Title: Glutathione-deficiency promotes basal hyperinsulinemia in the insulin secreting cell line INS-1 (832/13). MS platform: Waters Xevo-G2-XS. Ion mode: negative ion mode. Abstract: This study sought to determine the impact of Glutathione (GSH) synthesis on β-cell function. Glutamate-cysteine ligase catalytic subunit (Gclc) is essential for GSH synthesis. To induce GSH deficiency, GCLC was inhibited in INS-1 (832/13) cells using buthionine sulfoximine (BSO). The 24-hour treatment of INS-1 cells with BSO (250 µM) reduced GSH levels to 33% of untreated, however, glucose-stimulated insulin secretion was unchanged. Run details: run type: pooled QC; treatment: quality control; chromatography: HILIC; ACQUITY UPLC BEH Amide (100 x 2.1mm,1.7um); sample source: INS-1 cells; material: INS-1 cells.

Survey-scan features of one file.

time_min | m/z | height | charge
8.03 | 533.173 | 6.5e3 | -
8.04 | 386.094 | 1.4e4 | 2
8.04 | 328.923 | 1.4e4 | -
8.04 | 653.155 | 1.0e4 | 1
8.04 | 595.174 | 6.8e3 | 1
8.04 | 783.217 | 6.4e3 | 1
8.04 | 773.481 | 5.8e3 | -
8.04 | 326.072 | 5.7e3 | -
8.04 | 352.967 | 4.6e4 | 1
8.04 | 442.017 | 1.7e4 | 1
8.04 | 519.967 | 1.3e4 | -
8.04 | 254.990 | 1.2e4 | -
8.04 | 711.196 | 8.7e3 | 1
8.04 | 543.960 | 7.5e3 | 1
8.04 | 976.300 | 7.5e3 | 1
8.05 | 975.300 | 2.1e4 | 1
8.05 | 706.289 | 1.3e4 | 2
8.05 | 781.185 | 6.2e3 | 1
8.06 | 435.124 | 6.6e3 | 1
8.06 | 479.961 | 2.3e4 | -
8.06 | 478.977 | 7.0e3 | -
8.07 | 176.934 | 1.9e4 | -
8.07 | 445.084 | 9.3e3 | -
8.07 | 314.908 | 7.1e3 | -
8.08 | 338.988 | 1.0e4 | -
8.11 | 398.823 | 2.8e4 | -
8.11 | 318.857 | 1.2e4 | -
8.11 | 198.907 | 6.4e3 | -
8.12 | 984.300 | 9.1e3 | 1
8.15 | 280.105 | 6.7e3 | -
8.15 | 1137.353 | 2.8e4 | 1
8.17 | 280.101 | 7.1e3 | -
8.17 | 556.164 | 5.3e3 | 2
8.17 | 609.206 | 1.1e4 | 2
8.18 | 159.114 | 7.8e3 | -
8.18 | 552.005 | 5.9e3 | -
8.19 | 690.233 | 7.8e3 | 1
8.19 | 294.879 | 7.5e3 | 1
8.20 | 478.787 | 8.1e3 | -
8.21 | 1198.201 | 4.9e4 | -
